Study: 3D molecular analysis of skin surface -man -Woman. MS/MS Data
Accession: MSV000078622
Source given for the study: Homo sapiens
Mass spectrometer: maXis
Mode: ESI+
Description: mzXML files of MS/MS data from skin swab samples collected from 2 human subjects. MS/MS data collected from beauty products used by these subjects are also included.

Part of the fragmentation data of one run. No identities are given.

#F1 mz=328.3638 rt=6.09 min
109.0998 = 28.7, 184.0052 = 42.7, 239.2318 = 36.0, 247.1281 = 28.0, 267.1682 = 27.3, 280.2983 = 30.0, 285.2800 = 62.6, 286.2802 = 46.0, 287.2875 = 32.0, 289.1555 = 40.0, 310.3096 = 100.0, 310.3485 = 31.3, 311.0078 = 34.0, 311.3155 = 50.7

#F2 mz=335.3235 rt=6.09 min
195.0846 = 82.6, 195.1230 = 87.0, 203.8688 = 67.4, 206.9200 = 100.0, 228.8976 = 87.0, 261.0793 = 32.6, 277.1862 = 82.6, 288.8984 = 76.1, 291.0873 = 67.4, 314.9644 = 97.8, 323.2029 = 82.6, 333.1438 = 84.8, 333.2025 = 82.6, 333.3436 = 84.8

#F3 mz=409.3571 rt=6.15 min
147.0799 = 73.2, 148.0818 = 66.0, 239.0663 = 78.6, 246.9193 = 57.1, 298.9897 = 83.9, 334.0497 = 100.0, 339.8459 = 58.9, 342.2417 = 62.5, 359.2477 = 71.4, 369.7586 = 76.8, 370.1605 = 83.9, 392.2828 = 75.0, 407.2284 = 69.6, 407.3023 = 83.9

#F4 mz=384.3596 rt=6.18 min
102.0560 = 60.7, 114.0196 = 83.9, 130.0477 = 60.7, 139.1155 = 64.3, 143.8392 = 67.9, 149.0252 = 100.0, 164.0674 = 80.4, 222.9501 = 73.2, 253.0191 = 85.8, 268.8891 = 76.8, 324.2992 = 83.9, 328.7038 = 69.6, 344.9897 = 76.8, 354.0736 = 83.9

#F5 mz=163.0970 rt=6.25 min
104.9041 = 22.1, 105.0370 = 100.0, 106.0382 = 22.1, 121.0624 = 23.9, 123.1533 = 31.3, 132.0708 = 21.5, 145.0808 = 22.7, 146.0939 = 52.8, 150.0403 = 6.1, 161.1065 = 55.8

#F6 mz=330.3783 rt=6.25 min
95.0938 = 46.9, 116.0645 = 37.5, 135.0046 = 43.8, 136.1189 = 30.2, 160.9986 = 32.3, 171.0968 = 38.5, 222.9567 = 43.8, 255.2371 = 43.8, 272.2512 = 33.3, 273.2140 = 22.9, 296.9403 = 36.5, 312.3262 = 100.0, 313.3281 = 47.9, 328.3262 = 45.8

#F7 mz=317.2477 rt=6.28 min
148.8948 = 14.0, 149.1013 = 7.5, 193.0020 = 15.4, 209.1170 = 16.7, 236.9556 = 21.5, 254.9896 = 12.3, 258.7302 = 16.2, 277.1554 = 10.5, 314.9917 = 16.2, 315.1099 = 14.0, 315.1507 = 22.8, 315.2243 = 100.0, 315.2577 = 20.6, 315.3909 = 20.2

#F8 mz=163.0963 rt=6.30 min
105.0349 = 100.0, 125.9897 = 70.3, 146.0812 = 44.1, 146.0969 = 47.4, 147.0901 = 28.8, 161.1104 = 64.4

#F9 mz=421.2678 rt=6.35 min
221.1134 = 9.6, 227.0554 = 9.3, 267.1221 = 8.8, 295.2364 = 11.7, 301.1219 = 13.0, 341.2679 = 100.0, 342.2715 = 21.5, 363.1870 = 8.6, 369.2106 = 8.8, 382.1639 = 9.1, 398.2312 = 11.1, 399.1450 = 10.1, 405.1942 = 11.1, 419.2440 = 8.8

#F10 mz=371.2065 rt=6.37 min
76.9320 = 33.7, 121.0998 = 36.4, 171.1492 = 34.6, 186.0963 = 48.2, 242.2097 = 40.9, 247.1365 = 39.1, 281.7957 = 34.6, 283.2680 = 91.8, 284.2593 = 34.6, 284.7997 = 41.8, 311.3053 = 40.9, 328.1970 = 100.0, 346.2136 = 34.6, 369.2023 = 35.5

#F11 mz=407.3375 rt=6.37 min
151.0513 = 66.0, 203.1467 = 82.2, 226.9830 = 94.6, 245.0701 = 78.6, 277.0097 = 67.8, 325.1761 = 100.0, 341.2394 = 73.2, 342.1111 = 71.4, 369.1641 = 64.3, 369.2138 = 75.0, 373.2314 = 71.4, 387.2451 = 100.0, 388.2050 = 85.7, 407.3412 = 83.9

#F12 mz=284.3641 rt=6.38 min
107.9689 = 62.5, 122.9990 = 89.3, 140.1554 = 62.5, 185.1610 = 98.2, 199.1705 = 78.6, 219.2086 = 67.9, 224.9879 = 58.9, 229.1826 = 83.9, 239.0738 = 85.7, 243.9656 = 66.1, 247.1991 = 73.2, 282.1030 = 67.9, 282.2434 = 62.5, 282.2769 = 100.0

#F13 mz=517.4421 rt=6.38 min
151.1149 = 63.6, 187.0584 = 69.7, 262.1216 = 81.8, 277.0462 = 60.6, 385.7508 = 86.4, 396.2080 = 59.1, 427.2952 = 69.7, 452.1349 = 68.2, 472.3078 = 66.7, 473.9134 = 63.6, 491.1907 = 66.7, 493.2788 = 60.6, 512.4147 = 100.0, 515.3673 = 87.9

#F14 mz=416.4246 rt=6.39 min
190.1133 = 17.4, 254.2024 = 19.5, 261.9826 = 22.0, 264.9312 = 22.6, 275.2014 = 32.3, 282.9727 = 25.1, 291.1646 = 17.4, 297.2741 = 100.0, 323.9646 = 24.6, 373.1778 = 32.3, 375.1715 = 21.0, 383.1371 = 21.5, 385.1494 = 25.6, 406.2717 = 31.3

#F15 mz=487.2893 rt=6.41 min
142.9371 = 61.7, 179.0184 = 82.2, 224.9704 = 58.9, 251.0087 = 67.1, 266.0435 = 87.7, 297.1437 = 65.8, 384.2951 = 69.9, 397.1677 = 60.3, 401.1669 = 71.2, 408.3041 = 65.8, 426.8683 = 80.9, 442.1910 = 100.0, 485.3747 = 60.3, 487.2953 = 63.0

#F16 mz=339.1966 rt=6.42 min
127.0415 = 51.8, 139.0202 = 54.1, 171.1078 = 44.7, 201.1244 = 35.3, 202.8805 = 52.9, 248.1263 = 51.8, 270.9732 = 100.0, 278.1273 = 38.8, 295.1201 = 40.0, 299.1019 = 55.3, 301.1334 = 88.2, 324.3268 = 40.0, 332.2254 = 37.6, 337.1024 = 62.4

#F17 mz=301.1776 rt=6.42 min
137.0100 = 92.1, 199.0641 = 86.3, 208.8499 = 92.1, 219.0883 = 62.8, 226.0550 = 78.4, 245.0861 = 74.5, 246.0870 = 56.9, 250.8228 = 100.0, 258.9739 = 82.4, 285.1696 = 64.7, 285.2738 = 68.6, 287.1623 = 58.8, 299.1845 = 98.0

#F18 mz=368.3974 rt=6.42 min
155.0639 = 43.2, 170.1514 = 43.2, 207.1797 = 45.2, 238.9911 = 38.4, 255.2380 = 35.6, 301.1425 = 41.3, 304.1575 = 39.4, 325.1156 = 48.1, 325.1694 = 40.4, 327.1989 = 100.0, 327.3330 = 53.8, 335.0638 = 42.3, 345.2065 = 48.1, 366.1321 = 36.5

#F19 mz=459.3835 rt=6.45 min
202.8636 = 81.7, 204.9120 = 73.5, 226.1210 = 81.7, 235.0671 = 100.0, 239.9299 = 73.5, 334.1395 = 75.5, 357.2093 = 73.5, 371.1670 = 83.7, 415.1556 = 96.0, 422.1295 = 75.5, 424.3276 = 77.6, 456.3341 = 85.8, 457.1931 = 75.5, 457.3241 = 83.7

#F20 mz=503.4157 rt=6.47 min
302.1417 = 73.1, 309.0250 = 88.9, 331.1894 = 68.3, 365.1596 = 82.6, 370.2020 = 68.3, 387.1719 = 69.9, 408.1961 = 68.3, 411.0957 = 66.7, 418.3691 = 100.0, 422.3016 = 71.4, 451.1933 = 81.0, 455.2513 = 87.3, 468.7442 = 88.9, 501.3337 = 65.1

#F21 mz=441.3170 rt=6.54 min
150.9637 = 63.5, 159.1164 = 74.3, 203.1104 = 59.4, 263.2052 = 62.1, 267.0837 = 62.1, 317.2674 = 60.8, 340.3167 = 100.0, 367.1493 = 74.3, 368.1183 = 68.9, 405.0784 = 73.0, 438.2362 = 55.4, 439.1481 = 64.9, 439.2750 = 86.5, 439.3317 = 55.4

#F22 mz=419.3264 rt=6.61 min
138.8914 = 45.1, 163.0407 = 52.8, 165.0489 = 38.5, 284.2669 = 38.5, 288.9288 = 50.6, 296.7361 = 63.7, 297.1239 = 47.3, 317.0974 = 38.5, 329.0528 = 45.1, 380.2498 = 50.6, 382.2390 = 53.8, 416.3813 = 44.0, 417.3707 = 100.0, 419.3306 = 59.4

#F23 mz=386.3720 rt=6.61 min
111.0110 = 62.3, 158.0891 = 59.0, 182.8969 = 68.8, 184.9721 = 55.7, 209.0285 = 59.0, 291.0601 = 65.6, 297.2773 = 75.4, 312.1494 = 100.0, 319.2269 = 59.0, 326.3047 = 68.8, 373.0020 = 67.2, 374.1364 = 70.5, 384.1397 = 72.1, 384.3425 = 73.7

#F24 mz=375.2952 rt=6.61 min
212.0831 = 49.1, 254.8475 = 68.4, 261.0437 = 91.2, 297.3019 = 59.6, 300.1459 = 100.0, 302.0863 = 73.7, 307.3797 = 64.9, 315.1949 = 71.9, 321.0318 = 82.4, 352.7112 = 75.4, 356.1913 = 85.9, 373.1057 = 49.1, 373.1672 = 78.9, 373.3363 = 43.8

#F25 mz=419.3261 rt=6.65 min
220.0145 = 80.0, 241.1743 = 63.3, 285.3013 = 98.3, 293.1341 = 68.3, 315.2826 = 68.3, 330.1873 = 71.7, 333.1660 = 66.7, 335.0208 = 66.7, 349.1666 = 65.0, 393.2091 = 85.0, 404.2542 = 66.7, 417.0151 = 83.3, 417.1411 = 70.0, 417.3705 = 100.0

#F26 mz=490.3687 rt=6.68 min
178.1092 = 68.3, 218.9589 = 58.2, 223.1062 = 68.3, 261.0403 = 63.3, 343.1763 = 57.0, 345.2436 = 60.7, 357.1116 = 53.2, 408.9278 = 65.8, 423.2136 = 62.0, 424.2908 = 74.7, 433.2768 = 69.6, 454.7672 = 62.0, 487.3655 = 100.0, 487.9824 = 65.8

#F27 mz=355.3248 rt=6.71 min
102.0647 = 47.2, 123.1162 = 61.8, 149.9969 = 48.3, 217.8883 = 42.7, 243.9566 = 49.4, 285.8453 = 44.9, 293.2021 = 53.9, 310.2464 = 47.2, 314.2934 = 55.1, 321.2452 = 41.6, 326.8830 = 52.8, 327.3725 = 57.3, 331.3052 = 100.0, 332.3045 = 52.8

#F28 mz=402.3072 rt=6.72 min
129.9713 = 64.6, 227.1721 = 72.3, 243.1584 = 87.7, 251.0211 = 66.1, 253.1630 = 70.8, 273.0403 = 75.4, 307.6714 = 76.9, 317.8554 = 70.8, 318.6986 = 84.6, 386.2905 = 73.8, 399.2479 = 70.8, 400.2066 = 100.0, 400.2616 = 75.4, 400.3154 = 75.4

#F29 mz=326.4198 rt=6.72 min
135.0142 = 62.1, 139.1116 = 47.1, 148.9653 = 51.7, 187.2327 = 51.7, 192.9330 = 52.9, 196.0325 = 46.0, 208.2115 = 63.2, 224.2396 = 36.8, 252.8908 = 51.7, 285.2760 = 100.0, 310.3058 = 41.4, 314.0005 = 55.2, 324.1724 = 47.1, 324.2297 = 46.0

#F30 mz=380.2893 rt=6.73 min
175.0603 = 68.6, 193.0795 = 45.7, 214.9581 = 82.9, 221.1309 = 48.6, 261.7057 = 71.4, 280.1483 = 52.9, 291.9019 = 47.1, 315.1333 = 57.1, 335.0963 = 55.7, 364.8532 = 84.3, 377.2285 = 60.0, 377.3329 = 50.0, 377.7620 = 100.0, 378.2650 = 65.7

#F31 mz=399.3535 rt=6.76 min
161.1022 = 76.8, 193.1676 = 100.0, 213.0918 = 64.3, 227.1836 = 83.9, 286.9963 = 83.9, 297.3006 = 66.1, 318.1635 = 80.4, 356.2348 = 60.7, 364.1497 = 91.0, 364.8867 = 64.3, 374.9512 = 73.2, 391.2605 = 78.6, 396.7266 = 80.4, 397.1705 = 92.9

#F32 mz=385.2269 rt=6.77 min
99.0594 = 84.7, 132.1004 = 83.1, 205.0164 = 72.9, 227.7504 = 33.9, 284.1780 = 72.9, 296.1964 = 64.4, 322.2289 = 100.0, 322.8686 = 95.0, 326.0476 = 49.2, 342.2058 = 56.0, 364.9279 = 44.1, 365.3005 = 71.2, 366.3699 = 59.3, 381.3503 = 50.8

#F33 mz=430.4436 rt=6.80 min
93.0674 = 14.5, 98.9862 = 17.2, 138.9422 = 13.2, 185.1145 = 16.2, 251.1653 = 14.2, 309.2821 = 13.5, 311.1219 = 12.8, 311.2930 = 100.0, 312.2967 = 23.3, 322.8114 = 14.9, 334.1161 = 12.8, 365.1827 = 16.9, 391.1183 = 16.9, 416.4642 = 12.5

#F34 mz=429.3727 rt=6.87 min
119.0892 = 25.6, 142.0578 = 37.5, 171.0630 = 26.2, 264.3286 = 32.5, 297.2559 = 28.1, 297.2791 = 23.1, 303.0644 = 23.1, 306.7472 = 23.8, 307.2144 = 26.2, 311.2904 = 100.0, 341.1727 = 33.8, 403.7921 = 23.8, 426.2422 = 26.9, 427.2610 = 28.8

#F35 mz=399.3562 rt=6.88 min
118.8440 = 70.0, 198.0933 = 70.0, 213.0510 = 88.0, 281.2487 = 70.0, 308.2510 = 92.0, 321.1444 = 72.0, 328.9502 = 68.0, 342.2062 = 100.0, 352.8665 = 78.0, 361.3112 = 72.0, 379.1391 = 66.0, 397.2417 = 80.0, 397.3012 = 86.0, 397.7336 = 96.0

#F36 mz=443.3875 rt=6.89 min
183.0387 = 52.6, 273.0528 = 57.7, 276.1819 = 83.4, 309.2858 = 51.3, 314.3311 = 57.7, 351.8504 = 61.5, 358.0130 = 51.3, 379.2242 = 59.0, 379.7359 = 48.7, 383.1790 = 92.4, 385.1782 = 100.0, 420.2411 = 53.9, 422.2381 = 60.3, 435.0784 = 50.0

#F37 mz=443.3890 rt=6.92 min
132.9893 = 71.4, 193.1261 = 66.6, 273.0529 = 82.5, 276.1588 = 100.0, 309.0725 = 74.6, 315.1926 = 79.4, 331.6913 = 80.9, 334.0801 = 60.3, 335.1902 = 60.3, 374.0461 = 71.4, 385.1915 = 79.4, 409.2762 = 65.0, 415.2716 = 93.6, 440.3737 = 61.9

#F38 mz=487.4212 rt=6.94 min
156.0983 = 55.2, 213.1092 = 58.2, 217.9670 = 73.2, 238.9258 = 55.2, 239.2427 = 71.7, 291.1505 = 62.7, 350.8027 = 61.2, 351.2501 = 68.7, 361.1790 = 53.7, 413.0690 = 100.0, 424.3384 = 77.6, 448.3893 = 56.7, 485.2567 = 89.6, 485.7985 = 79.1

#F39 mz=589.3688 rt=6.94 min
283.2585 = 100.0, 337.1750 = 80.0, 394.9965 = 74.7, 408.3029 = 84.0, 441.9912 = 78.7, 542.8084 = 77.3, 557.4857 = 94.6, 565.5812 = 84.0, 571.5688 = 73.3, 574.9417 = 72.0, 583.7729 = 98.6, 584.5376 = 77.3, 584.6290 = 86.7, 586.6610 = 91.9

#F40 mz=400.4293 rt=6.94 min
107.0857 = 44.7, 122.1046 = 37.2, 141.8730 = 39.4, 199.0692 = 45.7, 199.0944 = 42.6, 250.1796 = 40.4, 263.1654 = 44.7, 311.2894 = 100.0, 311.9336 = 40.4, 312.3049 = 55.3, 313.3056 = 48.9, 342.2653 = 46.8, 362.1552 = 36.2, 363.0456 = 52.1

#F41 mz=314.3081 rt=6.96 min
89.9612 = 62.7, 109.1026 = 100.0, 137.0980 = 98.0, 156.9496 = 98.0, 209.2663 = 92.1, 220.2229 = 33.3, 239.2241 = 58.8, 262.1560 = 64.7, 262.7620 = 54.9, 271.2639 = 52.9, 274.1785 = 100.0, 285.7167 = 54.9, 297.3142 = 58.8, 312.2534 = 74.5

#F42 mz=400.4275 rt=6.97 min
80.9229 = 85.3, 113.1337 = 75.0, 123.1136 = 75.0, 166.0927 = 67.6, 201.0645 = 76.5, 213.0830 = 69.1, 249.0572 = 66.1, 285.2561 = 67.6, 311.2920 = 100.0, 314.1373 = 63.2, 321.1230 = 69.1, 339.1617 = 75.0, 344.0971 = 88.3, 392.0715 = 72.0

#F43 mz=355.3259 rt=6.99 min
107.9647 = 48.9, 113.0766 = 48.9, 245.2287 = 46.6, 271.1625 = 55.6, 295.2818 = 46.6, 314.2926 = 46.6, 316.1862 = 46.6, 317.2768 = 35.6, 327.3105 = 56.7, 331.3039 = 100.0, 332.3068 = 45.6, 351.8674 = 33.3, 353.2630 = 41.1, 353.3527 = 44.4

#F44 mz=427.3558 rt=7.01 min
129.0946 = 76.4, 154.9346 = 62.7, 177.1115 = 90.2, 262.9427 = 92.1, 297.9493 = 98.0, 304.0941 = 90.2, 310.2911 = 86.2, 311.2979 = 100.0, 385.1781 = 92.1, 389.3500 = 62.7, 395.2852 = 62.7, 412.3575 = 68.6, 415.2677 = 94.1, 425.3104 = 64.7

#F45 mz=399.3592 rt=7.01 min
252.9821 = 100.0, 253.3113 = 56.3, 283.2635 = 69.1, 287.9172 = 81.8, 295.1876 = 58.2, 311.2952 = 90.9, 312.2958 = 60.0, 318.9625 = 65.4, 356.9110 = 87.2, 370.1123 = 43.6, 379.3136 = 52.7, 397.2457 = 65.4, 397.2855 = 50.9, 397.3251 = 78.2

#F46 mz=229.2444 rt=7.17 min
101.0641 = 80.0, 116.9669 = 100.0, 141.9610 = 91.1, 158.0938 = 100.0, 158.9631 = 71.1, 186.1046 = 91.1, 186.9544 = 88.9, 192.9442 = 71.1, 198.1219 = 82.2, 200.9748 = 88.9, 212.1030 = 97.7, 227.0882 = 84.4, 227.1589 = 100.0, 227.1842 = 77.8

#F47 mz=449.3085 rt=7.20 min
127.1536 = 24.7, 149.0335 = 25.5, 155.0986 = 18.2, 158.9707 = 18.6, 168.1074 = 19.0, 277.9415 = 17.7, 321.1776 = 17.7, 324.2229 = 21.6, 369.1953 = 21.2, 369.3013 = 100.0, 370.2987 = 28.6, 410.3450 = 19.9, 445.4042 = 18.6, 447.3497 = 20.8

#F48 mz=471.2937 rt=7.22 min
102.9530 = 67.2, 110.0067 = 70.7, 139.1515 = 100.0, 203.0447 = 74.2, 231.1328 = 55.2, 255.1868 = 67.2, 269.1549 = 60.3, 353.0168 = 75.9, 391.1746 = 51.7, 413.0818 = 62.1, 429.3132 = 65.5, 453.3883 = 58.6, 469.3721 = 51.7, 471.3007 = 51.7

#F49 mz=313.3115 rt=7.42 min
121.8828 = 14.5, 136.0612 = 60.9, 153.0140 = 100.0, 156.9723 = 72.5, 185.0609 = 18.8, 185.1204 = 73.9, 241.1889 = 55.1, 273.2079 = 84.1, 295.2221 = 14.5, 297.2221 = 78.3, 311.1614 = 39.1

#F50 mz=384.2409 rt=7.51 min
130.0189 = 87.9, 163.0606 = 75.8, 272.0740 = 86.2, 272.8957 = 17.2, 296.2831 = 17.2, 301.1595 = 48.3, 304.2647 = 8.6, 315.1827 = 32.8, 338.3457 = 10.3, 342.1692 = 58.6, 342.1959 = 100.0, 381.7674 = 53.4, 382.2957 = 60.3, 382.3508 = 82.7

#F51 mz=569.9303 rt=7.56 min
135.0047 = 76.5, 140.1481 = 75.0, 173.0780 = 82.4, 533.5948 = 97.1, 546.9279 = 79.4, 552.4466 = 100.0, 555.3406 = 92.7, 555.9175 = 88.2, 556.9219 = 91.2, 558.6042 = 85.3, 558.7170 = 79.4, 558.7547 = 97.1, 559.0557 = 89.7, 559.1263 = 97.1

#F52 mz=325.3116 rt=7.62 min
125.0640 = 50.0, 131.0051 = 72.2, 153.1294 = 59.3, 222.0841 = 72.2, 268.2834 = 70.4, 279.2690 = 81.5, 282.9152 = 50.0, 285.1216 = 100.0, 286.2734 = 81.5

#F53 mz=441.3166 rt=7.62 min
132.9870 = 95.5, 164.9995 = 84.1, 184.0468 = 77.3, 228.1592 = 93.2, 303.3242 = 72.8, 318.0142 = 88.6, 323.2336 = 84.1, 372.7888 = 63.7, 377.7219 = 93.2, 381.2224 = 68.2, 402.7771 = 100.0, 417.7242 = 75.0, 434.9083 = 75.0, 439.3596 = 56.8

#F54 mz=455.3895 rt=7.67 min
96.9500 = 75.5, 144.0760 = 59.7, 149.1351 = 77.2, 323.0192 = 84.3, 359.2794 = 89.5, 371.9980 = 73.7, 387.1466 = 100.0, 413.2671 = 71.9, 416.1805 = 70.2, 416.2820 = 66.7, 440.3613 = 68.5, 452.8030 = 61.4, 453.2214 = 71.9, 453.3493 = 63.2

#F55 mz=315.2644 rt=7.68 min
135.0093 = 66.0, 139.9551 = 67.8, 175.1232 = 62.5, 222.9449 = 100.0, 239.1903 = 82.1, 255.2149 = 66.0, 261.1969 = 25.0, 262.8620 = 80.3, 294.7057 = 44.6, 306.6741 = 67.8, 313.1647 = 55.3, 313.2105 = 35.7, 313.2809 = 50.0

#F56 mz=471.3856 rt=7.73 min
135.0070 = 81.7, 249.0793 = 80.0, 273.0333 = 70.0, 313.2775 = 100.0, 313.8941 = 51.7, 326.9650 = 30.0, 340.2327 = 33.3, 405.1970 = 63.4, 407.0013 = 46.7, 429.2507 = 61.7, 459.5132 = 61.7, 469.3196 = 61.7, 469.3857 = 61.7, 469.4403 = 70.0

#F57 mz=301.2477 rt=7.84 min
95.0863 = 64.9, 114.1393 = 12.2, 129.0542 = 41.9, 198.1218 = 48.7, 215.1185 = 45.9, 218.9114 = 51.4, 229.0442 = 55.4, 257.2474 = 55.4, 257.2762 = 48.7, 258.2571 = 43.2, 259.2491 = 100.0, 299.1802 = 60.8

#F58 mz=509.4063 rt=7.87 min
119.0874 = 62.9, 134.0887 = 79.0, 189.1653 = 79.0, 201.1694 = 83.9, 217.9557 = 74.2, 226.9532 = 80.6, 271.8975 = 71.0, 337.1063 = 83.9, 422.8569 = 96.8, 466.3080 = 64.5, 485.3831 = 71.0, 493.4235 = 100.0, 494.4033 = 66.1, 507.3288 = 85.5

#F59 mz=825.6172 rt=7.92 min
183.1440 = 69.1, 301.2179 = 66.1, 311.2911 = 66.1, 598.4991 = 79.4, 748.1179 = 97.1, 758.8283 = 69.1, 760.4853 = 67.6, 769.4492 = 88.3, 782.4965 = 72.0, 789.4830 = 94.1, 802.4873 = 72.0, 809.9901 = 91.2, 821.4720 = 80.9, 823.4720 = 100.0

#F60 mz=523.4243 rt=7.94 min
176.9740 = 61.1, 254.1388 = 81.5, 254.1991 = 72.2, 295.1913 = 70.4, 311.3053 = 87.0, 336.1203 = 88.8, 352.8446 = 61.1, 368.1402 = 62.9, 381.3047 = 100.0, 383.3278 = 92.6, 408.7256 = 75.9, 484.3661 = 90.8, 520.3452 = 68.5, 521.3439 = 66.7
